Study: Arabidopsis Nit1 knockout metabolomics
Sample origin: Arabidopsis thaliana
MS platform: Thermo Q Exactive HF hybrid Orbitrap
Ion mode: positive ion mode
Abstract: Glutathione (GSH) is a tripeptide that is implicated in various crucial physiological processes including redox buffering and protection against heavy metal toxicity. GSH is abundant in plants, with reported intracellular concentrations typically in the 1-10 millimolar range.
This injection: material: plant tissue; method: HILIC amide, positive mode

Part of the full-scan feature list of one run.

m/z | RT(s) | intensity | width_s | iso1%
700.282 | 394 | 1.2e6 | 3 | 25
63.027 | 394 | 8.7e5 | 2 | -
401.167 | 394 | 7.8e5 | 2 | -
323.124 | 394 | 7.6e5 | 2 | -
134.096 | 395 | 1.1e6 | 2 | -
436.144 | 395 | 9.6e5 | 4 | 26
118.086 | 395 | 3.4e6 | 10 | 6
382.173 | 395 | 9.1e5 | 2 | -
443.298 | 397 | 5.1e6 | 2 | 22
402.140 | 397 | 1.2e6 | 3 | 18
339.119 | 397 | 6.5e6 | 3 | 16
369.108 | 397 | 1.0e6 | 3 | 18
197.067 | 398 | 6.4e6 | 7 | -
358.150 | 398 | 5.9e6 | 4 | 17
179.107 | 398 | 3.6e6 | 3 | 12
524.177 | 398 | 3.3e6 | 5 | 26
441.103 | 398 | 3.2e6 | 2 | 22
355.118 | 398 | 1.8e6 | 4 | 22
163.112 | 398 | 1.4e6 | 3 | -
490.192 | 398 | 1.2e6 | 3 | 24
235.111 | 398 | 1.2e6 | 3 | -
198.087 | 398 | 1.1e6 | 3 | -
161.063 | 398 | 9.2e5 | 2 | -
105.070 | 398 | 8.8e5 | 3 | -
325.107 | 398 | 8.5e5 | 3 | 22
480.169 | 398 | 7.9e5 | 2 | 22
210.061 | 399 | 1.6e6 | 3 | -
176.074 | 399 | 1.1e6 | 2 | -
198.060 | 400 | 4.3e6 | 7 | -
145.109 | 400 | 4.3e6 | 3 | 6
161.063 | 400 | 3.6e6 | 2 | 6
352.161 | 400 | 3.4e6 | 2 | -
240.072 | 400 | 2.1e6 | 2 | -
199.064 | 400 | 2.1e6 | 3 | -
362.109 | 400 | 1.9e6 | 2 | -
185.045 | 400 | 1.8e6 | 2 | -
153.076 | 400 | 1.6e6 | 2 | -
170.118 | 400 | 1.4e6 | 5 | 7
386.181 | 400 | 1.4e6 | 3 | 17
84.911 | 400 | 1.2e6 | 9 | -
132.084 | 400 | 1.1e6 | 2 | -
741.224 | 400 | 1.0e6 | 2 | -
611.161 | 400 | 1.0e6 | 6 | 31
130.086 | 400 | 9.1e5 | 2 | -
183.029 | 400 | 8.8e5 | 2 | -
225.076 | 400 | 8.6e5 | 4 | -
303.145 | 400 | 8.5e5 | 3 | -
198.068 | 400 | 8.4e5 | 7 | -
192.050 | 400 | 8.0e5 | 2 | -
84.081 | 400 | 7.9e5 | 2 | -
188.128 | 400 | 7.9e5 | 4 | -
552.208 | 400 | 7.7e5 | 3 | -
358.114 | 400 | 7.7e5 | 7 | 17
337.176 | 400 | 7.6e5 | 3 | 21
276.098 | 400 | 7.5e5 | 2 | -
332.134 | 400 | 4.9e6 | 2 | 16
265.112 | 400 | 3.4e6 | 3 | 13
240.146 | 400 | 2.4e6 | 2 | -
240.101 | 400 | 2.0e6 | 3 | 9
386.145 | 400 | 1.7e6 | 2 | 15
191.085 | 400 | 1.6e6 | 2 | 9
91.029 | 400 | 1.3e6 | 2 | -
471.177 | 400 | 1.3e6 | 2 | 31
373.147 | 400 | 1.2e6 | 2 | 36
380.192 | 400 | 1.0e6 | 2 | -
190.108 | 400 | 9.4e5 | 4 | -
174.022 | 400 | 8.3e5 | 2 | -
431.002 | 400 | 3.1e6 | 2 | 18
74.097 | 400 | 2.9e6 | 3 | -
118.086 | 400 | 2.9e6 | 3 | -
328.197 | 400 | 1.2e6 | 2 | -
111.092 | 400 | 1.1e6 | 9 | -
548.213 | 400 | 9.8e5 | 2 | -
302.149 | 400 | 9.5e5 | 3 | 43
378.140 | 400 | 8.8e5 | 2 | -
391.135 | 400 | 7.8e5 | 2 | -
424.212 | 401 | 4.5e6 | 2 | 19
212.128 | 401 | 4.1e6 | 2 | -
230.152 | 401 | 2.0e6 | 2 | -
183.149 | 401 | 1.3e6 | 2 | -
191.143 | 401 | 1.2e6 | 2 | -
130.050 | 401 | 1.2e6 | 9 | -
588.265 | 401 | 1.1e6 | 2 | 29
335.061 | 401 | 8.0e5 | 2 | -
88.076 | 401 | 5.3e6 | 13 | 7
438.227 | 401 | 3.4e6 | 2 | -
254.117 | 401 | 1.0e6 | 4 | -
210.080 | 402 | 6.9e6 | 3 | 7
100.076 | 402 | 6.8e6 | 8 | -
255.138 | 402 | 3.3e6 | 3 | -
87.092 | 402 | 8.5e5 | 12 | -
339.119 | 403 | 3.9e6 | 2 | 15
276.138 | 403 | 3.8e6 | 2 | 11
74.097 | 403 | 3.3e6 | 3 | -
118.086 | 403 | 3.2e6 | 5 | -
384.177 | 403 | 2.5e6 | 2 | -
248.036 | 403 | 1.9e6 | 2 | -
234.020 | 403 | 1.8e6 | 4 | -
377.075 | 403 | 1.8e6 | 2 | -
352.153 | 403 | 1.7e6 | 2 | -
267.111 | 403 | 1.1e6 | 2 | -
720.335 | 403 | 9.0e5 | 3 | 35
160.076 | 403 | 8.9e5 | 3 | -
305.087 | 403 | 8.6e5 | 2 | -
95.060 | 403 | 4.1e6 | 2 | -
146.063 | 403 | 2.0e6 | 32 | -
343.043 | 403 | 1.8e6 | 2 | -
144.079 | 403 | 1.8e6 | 3 | -
385.107 | 403 | 1.2e6 | 2 | 21
81.045 | 403 | 7.8e5 | 3 | -
112.896 | 404 | 1.8e6 | 3 | -
181.038 | 404 | 5.1e6 | 2 | -
129.139 | 404 | 1.1e6 | 7 | 5
113.107 | 404 | 1.0e6 | 19 | 3
321.095 | 404 | 1.0e6 | 3 | -
276.158 | 404 | 8.4e5 | 2 | 51
74.097 | 405 | 3.4e6 | 8 | 4
603.204 | 405 | 8.3e5 | 2 | -
205.097 | 405 | 5.9e6 | 3 | 13
169.074 | 405 | 4.1e6 | 3 | 6
188.071 | 405 | 2.4e6 | 3 | 11
124.923 | 405 | 1.2e6 | 1 | -
281.009 | 405 | 9.6e5 | 2 | -
396.150 | 405 | 8.9e5 | 3 | 18
506.206 | 406 | 2.6e6 | 2 | 25
325.960 | 406 | 1.1e6 | 2 | -
103.054 | 406 | 1.1e6 | 2 | -
409.921 | 406 | 1.1e6 | 2 | 12
156.042 | 406 | 1.0e6 | 8 | -
273.049 | 406 | 9.2e5 | 4 | 11
76.076 | 406 | 9.5e5 | 1 | -
317.155 | 407 | 2.5e6 | 2 | 30
380.218 | 407 | 1.3e6 | 3 | 18
118.065 | 407 | 1.2e6 | 3 | -
76.076 | 407 | 1.8e6 | 2 | -
560.234 | 407 | 8.5e5 | 2 | 31
581.164 | 407 | 7.8e5 | 2 | 36
137.063 | 409 | 2.3e6 | 3 | 7
299.116 | 409 | 2.0e6 | 3 | 14
240.082 | 409 | 1.1e6 | 13 | -
100.076 | 410 | 4.2e6 | 5 | -
163.090 | 410 | 1.3e6 | 2 | -
443.095 | 411 | 8.6e5 | 2 | 13
160.108 | 412 | 5.4e6 | 3 | 8
254.043 | 412 | 1.5e6 | 7 | 11
122.920 | 412 | 1.1e6 | 3 | -
123.928 | 413 | 1.8e6 | 5 | -
144.102 | 413 | 1.8e6 | 3 | 10
201.089 | 413 | 1.0e6 | 13 | -
118.065 | 413 | 9.6e5 | 6 | -
208.014 | 413 | 4.1e6 | 2 | 7
182.058 | 413 | 2.3e6 | 3 | 9
86.097 | 413 | 1.8e6 | 3 | 3
104.107 | 413 | 1.0e6 | 4 | -
291.975 | 413 | 8.7e5 | 2 | -
556.015 | 414 | 4.5e6 | 2 | 19
122.928 | 414 | 2.1e6 | 5 | -
518.059 | 414 | 2.1e6 | 2 | 17
400.146 | 414 | 1.8e6 | 2 | 18
242.061 | 414 | 1.7e6 | 3 | -
238.093 | 414 | 1.2e6 | 2 | -
438.102 | 414 | 1.2e6 | 2 | 8
639.976 | 414 | 8.4e5 | 2 | -
123.928 | 415 | 2.2e6 | 2 | -
878.577 | 415 | 8.1e5 | 7 | -
253.049 | 416 | 1.7e6 | 7 | -
234.126 | 416 | 1.5e6 | 12 | -
626.693 | 416 | 3.1e6 | 5 | 9
294.843 | 416 | 2.9e6 | 7 | -
710.655 | 416 | 1.9e6 | 5 | 16
794.616 | 416 | 1.3e6 | 5 | 27
210.882 | 416 | 1.2e6 | 8 | -
462.766 | 416 | 1.1e6 | 5 | -
546.728 | 416 | 1.1e6 | 5 | -
72.710 | 416 | 1.1e6 | 7 | -
79.990 | 416 | 1.6e6 | 11 | -
226.066 | 416 | 1.1e6 | 5 | 8
146.063 | 418 | 2.1e6 | 6 | -
229.066 | 418 | 1.9e6 | 3 | 10
113.107 | 418 | 1.2e6 | 3 | 9
196.181 | 419 | 6.8e6 | 2 | 11
354.119 | 419 | 2.5e6 | 2 | 17
392.075 | 419 | 9.1e5 | 2 | 15
100.076 | 419 | 5.5e6 | 3 | 5
74.097 | 419 | 4.3e6 | 3 | -
88.076 | 419 | 4.3e6 | 3 | -
188.111 | 419 | 2.6e6 | 12 | -
131.129 | 420 | 8.2e5 | 1 | -
147.048 | 420 | 1.5e6 | 3 | -
164.074 | 420 | 1.3e6 | 2 | -
100.076 | 420 | 6.0e6 | 2 | 5
133.068 | 420 | 1.3e6 | 2 | -
86.097 | 420 | 8.4e5 | 4 | -
130.086 | 421 | 2.9e6 | 2 | 6
102.128 | 421 | 9.1e5 | 11 | -
74.097 | 421 | 4.6e6 | 3 | -
282.178 | 421 | 3.5e6 | 2 | -
126.137 | 421 | 2.4e6 | 3 | -
291.234 | 421 | 1.9e6 | 2 | -
273.121 | 421 | 1.1e6 | 2 | -
